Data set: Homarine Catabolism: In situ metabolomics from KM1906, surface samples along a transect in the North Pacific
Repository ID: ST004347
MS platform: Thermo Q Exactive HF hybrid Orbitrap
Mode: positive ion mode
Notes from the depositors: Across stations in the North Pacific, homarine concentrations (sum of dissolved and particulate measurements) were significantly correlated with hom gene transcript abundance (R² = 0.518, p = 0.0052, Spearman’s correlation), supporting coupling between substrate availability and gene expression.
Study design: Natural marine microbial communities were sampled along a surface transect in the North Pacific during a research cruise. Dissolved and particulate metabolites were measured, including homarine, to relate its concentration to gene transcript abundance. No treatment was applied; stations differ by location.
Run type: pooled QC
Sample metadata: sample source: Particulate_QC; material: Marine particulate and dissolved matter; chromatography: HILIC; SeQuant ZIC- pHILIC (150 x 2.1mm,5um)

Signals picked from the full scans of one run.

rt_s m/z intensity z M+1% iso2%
653 713.067 2.2e7 - - -
653 711.070 1.8e7 1 18 -
653 715.064 1.7e7 1 12 56
653 709.073 8.8e6 - - -
653 74.097 5.6e6 1 5 -
653 446.054 3.4e6 - - -
653 444.057 3.0e6 - - -
653 553.059 2.5e6 - - -
653 501.054 2.3e6 - - -
653 336.053 1.8e6 - - -
653 285.047 1.3e6 - - -
653 721.055 1.2e6 1 7 -
653 607.060 1.2e6 1 39 60
653 660.064 1.1e6 1 11 -
653 718.059 8.4e5 - - -
653 283.050 7.5e5 - - -
653 656.070 5.2e5 - - -
653 604.065 4.4e5 - - -
653 366.549 3.3e5 - - -
653 712.568 3.3e5 - - -
653 554.557 2.6e5 - - -
654 420.551 4.2e5 - - -
657 115.123 3.3e5 - - -
657 125.038 3.1e5 - - -
658 179.074 1.8e7 1 7 5
658 193.053 3.6e6 1 8 5
658 117.055 1.7e6 1 6 -
659 611.054 3.2e5 - - -
659 269.125 2.6e5 - - -
659 104.107 9.6e7 1 6 -
659 105.104 3.6e5 - - -
659 60.082 3.4e5 - - -
659 207.984 2.8e5 - - -
660 166.957 4.0e5 - - -
660 156.978 3.9e5 - - -
660 94.546 3.2e5 - - -
661 172.991 4.5e5 - - -
661 164.960 3.6e5 1 18 -
662 121.068 2.9e6 1 7 6
662 194.010 2.9e6 1 12 76
662 152.983 1.9e6 1 14 83
662 198.011 9.3e5 - - -
662 170.994 5.8e5 - - -
662 198.004 5.2e5 - - -
662 101.108 3.8e5 - - -
662 168.961 3.6e5 - - -
662 201.123 3.4e5 - - -
662 200.008 3.3e5 - - -
662 209.987 3.3e5 - - -
662 170.958 2.5e5 - - -
663 157.074 1.6e6 1 8 -
663 156.984 1.5e6 - - -
663 115.958 7.2e5 - - -
663 289.929 6.3e5 1 21 52
663 158.981 4.7e5 - - -
663 287.932 3.7e5 1 25 -
663 156.077 3.7e5 - - -
664 182.033 4.1e6 1 11 49
664 126.022 3.8e6 1 2 5
664 141.006 2.8e6 1 3 41
664 159.017 8.1e5 1 11 47
664 111.069 5.8e5 - - -
664 230.044 5.5e5 - - -
664 130.047 3.4e5 - - -
664 142.007 3.3e5 - - -
664 99.980 2.8e5 - - -
664 189.018 2.6e5 - - -
664 332.075 2.5e5 - - -
664 186.028 2.5e5 - - -
665 245.113 1.2e7 1 11 1
665 269.105 3.6e6 1 12 5
665 143.049 6.8e5 - - -
665 198.997 5.7e5 1 25 59
665 141.001 3.7e5 - - -
666 132.077 6.7e6 1 4 1
666 93.074 1.6e6 - - -
666 90.056 1.3e6 - - -
666 303.119 9.0e5 1 16 -
666 92.037 6.7e5 - - -
666 206.102 4.4e5 1 10 -
666 240.023 3.5e5 1 15 39
667 94.546 3.3e5 - - -
667 209.048 7.7e6 1 8 5
667 183.029 9.5e5 - - -
667 309.041 8.3e5 - - -
667 313.000 5.1e5 1 33 31
668 141.051 4.7e6 - - -
668 60.065 8.4e5 - - -
668 143.049 7.6e5 - - -
668 60.058 3.1e5 - - -
669 123.041 3.2e7 1 4 14
669 97.992 3.0e6 - - -
669 155.982 8.0e5 - - -
669 239.022 6.5e5 - - -
669 140.004 5.2e5 - - -
669 95.044 4.7e5 - - -
669 83.015 3.6e5 - - -
669 318.112 3.1e5 - - -
669 241.019 2.6e5 - - -
670 258.110 1.9e7 1 9 1
670 124.041 3.9e6 1 7 6
670 181.031 3.2e6 - - -
670 282.118 1.7e6 1 10 3
670 286.113 1.1e6 1 11 -
670 197.009 9.3e5 - - -
670 225.021 8.6e5 1 24 30
670 84.012 4.1e5 - - -
670 321.106 3.8e5 1 20 15
671 147.076 1.3e7 1 5 1
671 130.050 7.2e6 1 6 -
671 84.045 1.7e6 1 6 -
671 180.045 4.1e5 - - -
671 269.011 3.9e5 - - -
671 210.072 2.8e5 - - -
672 164.067 1.5e7 1 3 14
672 333.129 1.3e7 1 15 2
672 139.018 3.5e6 - - -
672 165.068 1.8e6 1 10 -
672 120.066 6.5e5 - - -
672 142.052 6.3e5 - - -
672 171.076 2.7e5 - - -
673 82.014 2.4e6 - - -
673 141.001 2.9e5 - - -
674 158.015 4.0e5 - - -
676 199.042 5.8e5 - - -
676 133.061 3.9e5 - - -
679 62.061 5.0e5 - - -
682 106.050 7.0e5 - - -
682 60.045 3.3e5 1 11 -
683 275.071 5.7e6 1 8 5
686 88.076 3.6e5 1 6 -
687 216.063 8.4e5 - - -
690 146.092 2.7e5 - - -
691 76.040 2.7e5 - - -
694 90.056 2.9e6 1 3 -
694 171.113 3.3e5 1 11 -
695 76.040 4.1e5 - - -
696 92.037 6.9e5 - - -
696 180.062 2.5e5 1 12 15
697 296.046 1.7e6 - - -
698 175.071 5.8e5 1 9 -
698 86.061 5.8e5 - - -
698 377.133 2.7e5 1 12 16
699 104.071 3.2e6 1 5 -
699 372.191 1.6e6 - - -
700 360.150 4.7e5 1 12 -
701 87.045 4.1e5 - - -
701 88.076 3.8e5 - - -
703 377.146 2.2e6 1 1 -
703 353.056 7.8e5 - - -
704 365.106 7.1e5 - - -
704 376.142 2.9e5 - - -
705 245.099 2.8e5 - - -
706 259.031 4.1e5 1 5 9
707 252.083 4.1e5 1 17 -
707 207.124 2.6e5 1 15 -
708 148.060 1.2e7 - - -
709 336.096 1.2e6 1 14 -
709 211.057 4.3e5 1 14 17
710 130.050 2.4e6 1 6 -
710 84.045 1.7e6 1 6 -
710 149.064 6.5e5 1 16 -
710 60.045 3.0e5 - - -
711 246.156 6.7e5 1 10 -
711 102.055 5.3e5 - - -
711 176.103 4.4e5 - - -
714 159.077 3.1e5 - - -
718 92.037 5.8e5 - - -
720 118.062 3.6e5 - - -
725 92.037 5.9e5 - - -
730 92.037 6.3e5 - - -
732 62.061 1.1e6 - - -
733 166.046 8.5e5 - - -
734 285.145 7.3e5 2 37 -
737 184.073 1.3e6 1 7 -
738 92.037 6.7e5 - - -
738 134.045 3.5e5 - - -
741 88.076 3.7e5 - - -
746 360.150 2.9e5 1 18 -
749 372.191 1.4e6 - - -
750 418.160 3.1e5 1 13 -
752 61.040 3.2e5 - - -
754 75.056 3.2e5 - - -
759 434.187 3.4e5 1 18 -
760 92.037 5.8e5 - - -
760 60.045 3.3e5 - - -
766 92.037 5.8e5 - - -
768 83.061 5.6e5 - - -
770 95.044 4.2e5 - - -
779 83.061 5.1e5 - - -
781 95.044 4.2e5 - - -
783 113.108 2.8e5 - - -
785 83.061 6.3e5 - - -
785 92.037 5.8e5 - - -
785 88.076 3.4e5 - - -
789 139.018 2.5e6 - - -
794 100.025 1.6e6 1 2 -
795 522.203 2.8e5 - - -
796 122.007 4.0e5 - - -
797 88.076 3.4e5 - - -
804 84.012 3.7e5 - - -
805 114.092 6.4e5 - - -
805 92.037 5.0e5 - - -
808 60.058 2.5e5 - - -
810 92.037 5.7e5 - - -
811 60.045 3.7e5 - - -
814 102.022 2.7e5 - - -
820 140.004 3.3e5 - - -
820 60.058 2.7e5 - - -
822 367.094 3.3e6 - - -
830 215.081 4.8e5 - - -
837 137.983 5.1e5 - - -
839 203.998 7.7e5 1 14 4
839 470.883 2.8e5 - - -
840 252.977 2.8e5 - - -
841 319.988 4.0e5 - - -
841 184.073 3.5e5 - - -
842 230.995 2.8e6 - - -
842 575.977 7.9e5 1 7 -
842 82.538 6.3e5 - - -
842 370.939 4.0e5 - - -
842 583.917 2.5e5 - - -
842 826.886 2.5e5 - - -
843 460.983 7.0e5 - - -
844 584.913 3.2e5 - - -
844 232.991 2.9e5 - - -
844 103.051 2.8e5 - - -
844 317.991 2.0e6 1 16 -
844 481.904 1.4e6 - - -
844 250.018 9.0e5 - - -
844 650.501 5.4e5 - - -
844 699.908 3.7e5 - - -
844 535.507 3.2e5 1 48 -
845 133.028 2.0e7 - - -
845 465.926 1.2e7 1 16 31
845 244.024 6.7e6 - - -
845 391.958 5.6e6 1 16 24
845 580.920 5.1e6 1 18 36
845 276.965 4.6e6 1 15 20
845 350.932 3.7e6 1 16 25
845 707.998 3.4e6 1 19 30
845 810.908 1.5e6 1 22 56
845 292.942 1.5e6 - - -
845 368.943 1.4e6 1 17 -
845 218.975 1.3e6 - - -
845 246.021 1.1e6 - - -
845 367.959 1.1e6 - - -
845 135.024 9.5e5 - - -
845 139.018 8.6e5 - - -
845 293.991 6.8e5 1 17 -
845 333.969 6.1e5 - - -
845 94.546 5.5e5 - - -
845 111.039 2.7e5 - - -
845 483.899 2.7e5 - - -
845 369.955 2.7e5 - - -
845 598.893 2.5e5 - - -
846 248.022 9.8e6 - - -
846 593.004 4.8e6 1 11 22
846 363.016 4.8e6 - - -
846 695.914 4.6e6 1 20 43
846 478.010 4.6e6 1 5 19
846 221.008 2.3e6 - - -
846 822.991 1.7e6 1 28 39
846 448.899 9.4e5 1 18 32
846 596.897 9.0e5 - - -
846 765.495 7.1e5 1 66 -
846 420.901 6.9e5 1 32 41
846 711.891 6.6e5 - - -
846 365.011 6.4e5 - - -
846 407.936 4.6e5 - - -
846 469.918 3.9e5 - - -
846 345.989 3.3e5 - - -
847 202.997 7.0e6 - - -
847 366.909 1.4e6 - - -
847 494.869 1.2e6 1 32 51
847 204.995 1.1e6 - - -
847 252.965 6.6e5 - - -
847 100.025 6.5e5 - - -
847 95.044 5.8e5 - - -
847 651.499 3.4e5 - - -
848 294.975 1.2e6 1 16 -
849 60.064 9.6e5 - - -
849 102.034 3.2e5 - - -
849 179.981 3.0e5 - - -
850 60.058 3.4e5 - - -
853 245.025 8.8e5 - - -
855 260.001 1.1e6 - - -
856 296.972 2.5e5 - - -
857 236.985 3.5e5 - - -
861 223.005 3.3e5 - - -
861 265.004 3.2e5 - - -
861 222.008 2.9e5 - - -
864 83.061 5.3e5 - - -
865 384.934 2.8e5 - - -
870 83.061 5.3e5 - - -
872 215.081 5.3e5 - - -
873 224.979 2.8e5 - - -
873 284.004 2.8e5 - - -
874 367.094 3.1e6 - - -
874 309.041 6.8e5 - - -
882 104.071 3.5e5 - - -
898 83.061 5.0e5 - - -
898 104.071 3.6e5 - - -
905 104.071 3.3e5 - - -
907 83.061 5.2e5 - - -
946 75.056 3.4e5 - - -
948 189.160 2.8e5 - - -
964 92.037 4.5e5 - - -
965 102.022 3.0e5 - - -
966 94.546 3.1e5 - - -
970 83.061 4.4e5 - - -
972 88.076 3.1e5 - - -
977 83.061 4.3e5 - - -
980 102.022 3.2e5 - - -
982 61.040 4.4e5 - - -
983 62.061 3.6e5 - - -
994 104.071 4.4e5 - - -
1002 202.997 9.7e5 1 9 15
1002 367.094 9.5e5 - - -
1002 244.024 8.7e5 1 15 16
1002 95.044 3.9e5 - - -
1002 221.008 3.2e5 - - -
1009 62.061 3.7e5 - - -
1016 102.022 3.5e5 - - -
1019 84.012 4.2e5 - - -
1022 75.056 4.4e5 - - -
1024 102.022 3.3e5 - - -
1026 88.076 3.7e5 - - -
1029 104.071 4.5e5 - - -
1033 102.022 3.7e5 - - -
1034 61.040 5.9e5 - - -
1043 62.061 3.6e5 - - -
1052 147.113 3.2e5 - - -
1055 75.056 4.5e5 - - -
1061 118.035 2.8e5 - - -
1062 75.056 4.2e5 - - -
1063 88.076 3.3e5 - - -
1067 257.933 3.0e6 - - -
1067 303.902 3.3e5 1 15 12
1069 344.929 3.6e5 - - -
1080 60.045 6.0e5 - - -
1083 170.068 6.7e5 - - -
1083 75.056 4.5e5 - - -
1086 102.022 4.2e5 - - -
1090 338.342 5.7e5 - - -
1090 88.076 3.5e5 - - -
1092 95.050 2.7e5 - - -
1094 175.119 3.5e6 1 7 -
1094 75.056 4.0e5 - - -
1097 61.040 6.6e5 - - -
1099 185.127 3.2e6 - - -
1099 92.037 3.3e5 - - -
1108 75.056 4.8e5 - - -
1108 122.007 4.1e5 - - -
1109 114.092 8.6e5 - - -
1109 149.023 5.7e5 - - -
1109 88.076 3.3e5 - - -
1109 62.061 3.3e5 - - -
1121 95.050 2.6e5 - - -
1128 88.076 3.6e5 - - -
1134 102.022 3.6e5 - - -
1148 94.546 2.9e5 - - -
1162 75.056 5.1e5 - - -
1163 95.050 2.8e5 - - -
1168 116.002 3.0e5 - - -
1169 102.022 3.7e5 - - -
1170 61.040 6.3e5 - - -
1172 95.050 2.9e5 - - -
1176 104.071 3.7e5 - - -
1177 122.007 4.0e5 - - -
1181 122.007 3.9e5 - - -
1181 94.546 2.5e5 - - -
1199 61.040 6.3e5 - - -
1200 104.071 3.6e5 - - -
1205 61.040 6.0e5 - - -
1211 118.065 2.3e6 - - -
1211 102.022 4.4e5 - - -
1215 95.050 3.2e5 1 6 -
1219 92.037 2.5e5 - - -
1220 75.056 5.0e5 - - -
1230 122.007 4.2e5 - - -
1239 104.071 3.6e5 - - -
1245 116.002 3.2e5 - - -
1253 75.056 4.8e5 - - -
1253 95.044 3.7e5 - - -
1258 60.045 7.4e5 - - -
1259 61.040 6.9e5 - - -
1262 104.071 3.5e5 - - -
1273 95.050 3.3e5 1 10 -
1273 116.002 3.2e5 - - -
1281 104.071 3.3e5 - - -
1281 94.546 3.0e5 - - -
1288 118.035 4.5e5 - - -
1304 123.041 2.5e7 - - -
1311 104.071 3.1e5 - - -
1314 88.076 3.5e5 - - -
1316 75.056 4.2e5 - - -
